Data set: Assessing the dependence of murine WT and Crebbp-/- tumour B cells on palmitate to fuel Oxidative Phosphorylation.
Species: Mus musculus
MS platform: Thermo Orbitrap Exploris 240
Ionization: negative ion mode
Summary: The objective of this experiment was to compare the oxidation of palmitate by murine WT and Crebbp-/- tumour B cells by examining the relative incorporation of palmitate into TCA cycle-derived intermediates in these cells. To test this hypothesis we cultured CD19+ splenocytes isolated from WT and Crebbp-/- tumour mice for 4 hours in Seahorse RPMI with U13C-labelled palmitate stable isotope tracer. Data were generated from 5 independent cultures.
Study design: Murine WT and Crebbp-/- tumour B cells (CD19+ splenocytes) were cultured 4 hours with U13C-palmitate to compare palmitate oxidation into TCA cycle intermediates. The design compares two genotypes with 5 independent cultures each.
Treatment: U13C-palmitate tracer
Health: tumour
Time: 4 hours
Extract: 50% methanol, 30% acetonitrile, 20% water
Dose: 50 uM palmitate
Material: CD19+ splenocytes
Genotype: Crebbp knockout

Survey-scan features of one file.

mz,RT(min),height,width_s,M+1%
704.106,15.27,2.3e5,19,-
711.768,15.27,1.1e5,7,-
732.760,15.29,1.4e5,18,-
93.001,15.29,1.1e5,260,-
503.823,15.29,6.0e4,9,-
100.988,15.30,9.9e4,7,-
154.041,15.30,6.6e4,49,-
134.986,15.30,4.8e4,13,-
130.051,15.32,6.0e4,14,-
523.820,15.32,5.1e4,7,-
399.870,15.32,4.8e4,7,-
74.025,15.34,1.5e5,6,-
156.943,15.34,1.3e5,15,-
246.930,15.34,7.8e4,8,-
168.057,15.34,6.4e4,36,-
815.395,15.34,4.9e4,4,-
808.060,15.35,1.5e5,5,-
724.086,15.35,1.5e5,5,-
830.050,15.35,1.2e5,7,-
759.407,15.35,1.1e5,5,-
688.764,15.35,1.1e5,5,-
865.371,15.35,1.0e5,6,-
674.267,15.35,7.9e4,6,-
205.160,15.35,6.9e4,33,-
752.078,15.35,6.4e4,5,-
556.805,15.35,6.2e4,6,-
303.903,15.35,5.2e4,8,-
737.418,15.35,5.0e4,4,-
396.861,15.35,4.2e4,4,-
140.966,15.35,3.7e4,11,-
726.748,15.37,3.1e5,5,-
640.779,15.37,2.7e5,6,-
779.730,15.37,2.3e5,6,-
587.797,15.37,1.9e5,7,-
832.712,15.37,1.7e5,5,-
799.725,15.37,1.5e5,7,-
794.728,15.37,1.3e5,6,-
715.755,15.37,1.1e5,5,61
71.014,15.37,1.0e5,31,-
821.720,15.37,8.9e4,7,73
885.694,15.37,8.7e4,4,-
768.738,15.37,8.7e4,6,-
727.249,15.37,7.2e4,6,-
140.025,15.37,5.7e4,35,-
576.802,15.37,5.5e4,7,-
470.837,15.37,5.0e4,4,-
286.010,15.37,4.6e4,24,-
860.693,15.37,4.5e4,4,-
863.712,15.37,4.4e4,4,-
620.784,15.38,4.2e5,6,-
673.766,15.38,4.0e5,6,-
693.761,15.38,2.7e5,6,25
567.801,15.38,2.7e5,7,-
746.743,15.38,2.1e5,5,32
662.774,15.38,1.6e5,5,-
342.883,15.38,1.1e5,6,-
609.792,15.38,9.9e4,6,-
409.356,15.38,8.4e4,6,76
807.713,15.38,8.0e4,4,-
810.729,15.38,7.6e4,5,-
757.748,15.38,7.3e4,4,-
704.765,15.38,7.3e4,4,-
621.285,15.38,5.8e4,4,-
651.783,15.38,5.3e4,6,-
376.371,15.38,4.7e4,5,-
355.873,15.40,6.7e5,6,7
375.869,15.40,6.0e5,7,-
628.771,15.40,4.9e5,6,-
840.699,15.40,4.5e5,7,15
734.735,15.40,2.7e5,6,-
562.799,15.40,2.6e5,7,-
194.906,15.40,2.5e5,4,-
787.717,15.40,1.7e5,4,-
648.766,15.40,1.6e5,4,-
461.837,15.40,1.5e5,6,-
681.752,15.40,1.5e5,6,-
701.748,15.40,1.5e5,5,-
754.730,15.40,1.1e5,4,-
116.929,15.40,8.7e4,9,-
670.761,15.40,8.4e4,5,-
172.958,15.40,7.9e4,18,-
668.763,15.40,7.3e4,6,-
712.753,15.40,6.8e4,4,-
534.815,15.40,6.5e4,4,-
564.792,15.40,6.4e4,4,-
762.716,15.40,5.6e4,4,-
456.834,15.41,5.4e5,7,-
522.806,15.41,4.4e5,7,-
856.673,15.41,2.5e5,5,-
636.757,15.41,1.7e5,4,-
469.824,15.41,1.5e5,5,-
500.824,15.41,1.2e5,6,-
575.788,15.41,1.2e5,5,-
595.784,15.41,1.2e5,4,-
689.740,15.41,1.2e5,4,-
656.752,15.41,1.1e5,4,-
709.734,15.41,9.7e4,4,-
302.891,15.41,7.2e4,7,-
200.119,15.41,6.1e4,68,-
405.845,15.41,4.3e4,5,-
328.888,15.41,3.9e4,5,-
363.860,15.43,3.2e5,6,-
644.744,15.43,3.0e5,5,-
383.856,15.43,2.2e5,6,-
578.773,15.43,2.0e5,5,-
750.709,15.43,1.9e5,5,-
583.775,15.43,1.4e5,4,-
352.868,15.43,6.6e4,7,-
356.374,15.43,5.9e4,7,-
684.737,15.43,5.8e4,5,-
472.808,15.44,4.0e5,6,-
424.829,15.44,3.8e5,5,26
538.780,15.44,3.5e5,6,-
371.847,15.44,2.4e5,5,19
766.683,15.44,1.6e5,5,-
516.798,15.44,1.5e5,6,-
872.647,15.44,1.4e5,5,-
888.621,15.44,1.2e5,5,-
652.731,15.44,1.1e5,4,-
391.843,15.44,1.0e5,6,-
485.798,15.44,9.6e4,5,-
284.898,15.44,8.1e4,8,-
758.696,15.44,7.6e4,4,-
288.896,15.44,5.7e4,9,-
540.778,15.44,4.1e4,4,-
596.743,15.44,4.1e4,4,-
366.844,15.46,7.0e5,7,-
554.754,15.46,2.7e5,7,-
660.719,15.46,2.3e5,5,-
440.803,15.46,2.0e5,6,-
594.747,15.46,1.3e5,6,-
379.833,15.46,1.3e5,5,-
782.657,15.46,1.2e5,5,-
441.802,15.46,9.7e4,4,-
368.842,15.46,8.6e4,7,-
493.785,15.46,8.3e4,4,-
607.736,15.46,7.9e4,4,-
399.830,15.46,7.9e4,4,-
638.737,15.46,7.7e4,4,-
668.705,15.46,6.9e4,4,-
380.833,15.46,5.8e4,3,-
490.780,15.46,5.5e4,6,-
474.807,15.46,5.4e4,5,-
716.684,15.46,4.2e4,4,-
448.790,15.48,7.0e5,7,9
488.782,15.48,2.6e5,7,-
676.692,15.48,1.7e5,6,-
532.772,15.48,1.7e5,6,-
610.721,15.48,1.1e5,7,-
654.711,15.48,9.1e4,5,-
798.631,15.48,8.6e4,7,28
387.821,15.48,8.4e4,5,-
501.772,15.48,8.2e4,4,-
180.932,15.48,7.8e4,16,-
509.759,15.48,7.5e4,4,-
632.728,15.48,6.3e4,7,-
410.834,15.48,6.2e4,6,-
572.726,15.48,5.8e4,8,-
556.752,15.48,5.5e4,5,-
506.754,15.48,5.2e4,7,-
388.852,15.48,4.0e4,10,-
382.818,15.49,6.1e5,9,-
570.728,15.49,2.4e5,7,-
194.908,15.49,2.3e5,5,-
504.756,15.49,2.0e5,7,-
548.746,15.49,1.9e5,6,-
692.666,15.49,1.5e5,4,-
74.025,15.49,1.4e5,274,-
814.605,15.49,8.6e4,6,-
588.700,15.49,6.1e4,10,-
457.776,15.49,5.7e4,7,-
639.684,15.49,5.4e4,4,-
395.807,15.49,4.3e4,7,-
586.702,15.51,2.0e5,17,-
384.816,15.51,1.2e5,9,-
708.640,15.51,1.0e5,8,-
456.777,15.51,9.3e4,7,-
830.579,15.51,9.0e4,8,-
670.685,15.51,8.6e4,6,-
648.703,15.51,8.1e4,7,-
404.826,15.51,7.8e4,19,-
626.695,15.51,6.8e4,7,-
550.744,15.51,6.0e4,6,-
792.623,15.51,5.7e4,7,-
816.603,15.51,5.2e4,7,-
770.640,15.51,5.1e4,7,-
832.577,15.51,5.0e4,5,-
526.764,15.51,4.4e4,17,-
628.692,15.51,4.1e4,4,-
517.746,15.51,3.8e4,4,-
464.764,15.52,5.3e5,18,9
200.942,15.52,3.8e5,12,-
156.952,15.52,3.1e5,14,-
140.940,15.52,1.3e5,11,-
520.731,15.52,1.3e5,17,-
304.870,15.52,1.2e5,9,-
426.808,15.52,9.5e4,9,-
686.659,15.52,8.1e4,16,-
115.004,15.52,5.3e4,21,-
848.551,15.52,5.0e4,13,-
522.728,15.52,4.9e4,13,-
642.669,15.52,4.9e4,14,-
161.957,15.52,4.7e4,15,-
595.720,15.52,3.7e4,13,-
398.792,15.54,5.2e5,17,-
564.720,15.54,1.9e5,16,-
74.968,15.54,1.7e5,13,-
400.790,15.54,1.5e5,16,-
119.002,15.54,1.3e5,12,-
702.633,15.54,9.5e4,13,-
846.553,15.54,8.3e4,11,-
724.614,15.54,7.7e4,14,-
626.720,15.54,5.7e4,14,-
786.615,15.54,5.4e4,12,-
726.612,15.54,4.9e4,13,-
282.888,15.54,4.6e4,11,-
238.898,15.54,4.2e4,10,-
545.742,15.54,3.8e4,14,-
194.908,15.55,2.9e5,8,-
97.984,15.55,2.6e5,13,-
442.782,15.55,1.6e5,16,-
216.916,15.55,1.3e5,11,-
542.738,15.55,8.7e4,13,-
740.588,15.55,7.8e4,9,-
566.718,15.55,7.6e4,15,-
130.975,15.55,7.5e4,16,-
862.526,15.55,6.9e4,13,-
604.674,15.55,6.6e4,14,-
553.729,15.55,6.4e4,12,-
808.596,15.55,5.8e4,14,-
472.750,15.55,4.9e4,14,-
644.693,15.55,4.7e4,9,59
196.906,15.55,4.5e4,10,-
604.706,15.55,4.1e4,12,-
240.857,15.55,4.0e4,11,-
714.654,15.55,3.7e4,7,-
480.738,15.57,4.8e5,14,5
320.844,15.57,2.9e5,13,-
580.694,15.57,1.9e5,12,-
200.903,15.57,1.6e5,10,-
602.676,15.57,1.6e5,14,-
294.826,15.57,1.5e5,10,-
156.914,15.57,1.3e5,10,-
172.917,15.57,1.1e5,38,-
664.676,15.57,1.1e5,12,-
520.756,15.57,9.9e4,11,-
172.926,15.57,8.8e4,11,-
561.716,15.57,5.8e4,10,-
802.588,15.57,5.7e4,10,-
824.571,15.57,5.5e4,13,-
422.798,15.57,5.2e4,13,-
764.632,15.57,5.2e4,10,51
878.500,15.57,5.0e4,12,-
177.931,15.57,4.4e4,8,-
511.738,15.57,4.4e4,9,-
688.657,15.57,4.0e4,14,-
292.828,15.58,5.3e5,10,-
420.800,15.58,1.9e5,13,-
141.974,15.58,1.3e5,14,-
416.764,15.58,1.2e5,10,-
558.712,15.58,1.1e5,10,25
596.668,15.58,1.1e5,10,-
536.704,15.58,1.0e5,12,-
680.650,15.58,8.8e4,11,-
260.906,15.58,8.1e4,9,-
504.782,15.58,7.2e4,14,-
254.872,15.58,6.4e4,8,-
864.525,15.58,5.5e4,10,-
620.713,15.58,5.3e4,9,-
603.706,15.58,5.1e4,12,-
612.693,15.58,5.1e4,8,-
840.545,15.58,4.9e4,11,-
620.679,15.58,4.7e4,5,-
706.667,15.58,4.4e4,7,-
604.738,15.58,4.3e4,12,-
704.631,15.58,4.2e4,13,-
519.725,15.58,4.2e4,7,-
554.728,15.58,3.8e4,12,-
660.666,15.58,3.7e4,8,-
336.817,15.60,3.9e5,11,-
414.766,15.60,3.2e5,12,-
496.711,15.60,2.8e5,10,-
458.756,15.60,1.8e5,12,-
436.774,15.60,1.7e5,10,-
642.694,15.60,1.2e5,12,-
582.692,15.60,9.4e4,12,-
430.740,15.60,9.2e4,10,-
298.862,15.60,9.2e4,10,-
658.669,15.60,8.8e4,10,-
620.648,15.60,6.7e4,12,-
438.772,15.60,6.4e4,10,-
718.607,15.60,5.8e4,9,-
634.624,15.60,5.8e4,8,-
842.543,15.60,5.1e4,10,-
538.702,15.60,4.6e4,12,-
780.606,15.60,4.5e4,9,-
562.716,15.60,4.5e4,11,-
570.702,15.60,4.3e4,7,-
110.001,15.60,4.2e4,13,-
156.991,15.60,3.8e4,12,-
756.562,15.60,3.8e4,9,-
880.498,15.60,3.7e4,8,-
374.773,15.61,2.7e5,10,-
498.709,15.61,1.2e5,11,-
338.815,15.61,1.2e5,11,-
376.771,15.61,1.1e5,9,-
474.730,15.61,9.9e4,10,-
512.685,15.61,8.3e4,8,-
322.842,15.61,6.9e4,14,-
536.730,15.61,6.7e4,10,-
611.694,15.61,5.6e4,9,-
696.624,15.61,5.3e4,7,-
682.649,15.61,5.2e4,9,-
623.684,15.61,4.3e4,8,-
720.605,15.61,4.3e4,10,-
622.685,15.61,4.3e4,10,-
673.663,15.61,4.1e4,8,-
818.563,15.61,3.8e4,8,-
551.724,15.61,3.8e4,7,-
550.725,15.61,3.7e4,7,-
574.686,15.61,3.7e4,7,-
618.650,15.63,1.1e5,12,-
460.754,15.63,7.1e4,12,-
598.666,15.63,6.2e4,9,-
266.011,15.63,4.9e4,36,-
569.703,15.63,4.5e4,8,-
552.678,15.63,4.2e4,8,-
666.675,15.63,4.0e4,9,-
514.683,15.63,3.9e4,8,-
636.688,15.63,3.8e4,6,-
856.518,15.63,3.7e4,8,-
254.863,15.65,5.2e4,30,-
432.738,15.65,3.9e4,8,-
222.021,15.65,3.8e4,15,-
444.779,15.66,4.4e4,13,-
488.782,15.73,8.9e4,15,-
194.908,15.74,8.4e4,6,-
368.842,15.76,3.9e4,14,-
442.772,15.77,5.3e4,17,-
376.801,15.77,5.0e4,13,-
437.793,15.77,3.9e4,11,-
320.835,15.79,4.2e4,19,-
216.931,15.79,3.9e4,27,-
162.960,15.81,2.5e5,4,-
426.798,15.81,7.5e4,17,-
360.827,15.81,6.7e4,20,-
482.764,15.81,3.9e4,17,-
366.844,15.82,3.2e5,16,-
432.816,15.82,2.4e5,15,-
194.906,15.82,2.0e5,4,-
472.808,15.82,8.4e4,16,-
554.754,15.82,8.0e4,11,-
538.780,15.82,5.5e4,10,-
409.931,15.82,4.1e4,21,-
532.761,15.82,3.9e4,14,-
116.929,15.84,8.8e4,11,-
466.790,15.84,4.6e4,20,-
174.918,15.84,3.7e4,27,-
117.929,15.87,1.3e5,4,-
118.918,15.87,5.9e4,4,-
310.878,15.89,3.8e5,18,-
162.960,15.89,2.9e5,8,-
350.870,15.89,2.2e5,16,-
416.842,15.89,1.8e5,8,-
188.939,15.89,1.5e5,48,-
195.906,15.89,1.5e5,4,-
294.904,15.89,1.0e5,33,-
456.834,15.89,7.3e4,8,-
400.868,15.89,6.0e4,4,-
282.903,15.89,4.5e4,23,-
246.904,15.89,4.4e4,23,-
434.813,15.89,3.7e4,13,-
80.965,15.90,7.3e5,13,-
278.881,15.90,9.4e4,31,-
410.824,15.92,6.1e4,25,-
393.957,15.94,5.9e4,25,-
240.890,15.94,5.5e4,27,-
280.883,15.94,4.2e4,25,-
327.985,15.95,6.8e4,27,-
238.889,15.97,1.4e5,30,-
344.853,15.97,7.9e4,27,-
287.993,15.97,4.3e4,31,-
94.993,15.99,3.5e5,44,-
262.904,15.99,5.8e4,27,-
129.019,15.99,5.4e4,212,-
196.932,15.99,4.8e4,29,-
94.993,16.04,3.8e5,4,-
228.932,16.07,3.3e5,44,-
162.960,16.07,3.0e5,16,-
195.906,16.07,1.3e5,4,-
334.896,16.07,1.1e5,4,-
268.924,16.07,6.8e4,31,-
80.965,16.10,6.6e5,4,-
94.993,16.10,3.7e5,6,-
81.046,16.10,3.5e5,10,-
200.957,16.17,5.7e4,85,-
90.971,16.18,4.2e5,38,-
246.930,16.18,8.2e4,108,-
91.022,16.20,4.7e5,6,-
224.916,16.20,5.4e4,69,-
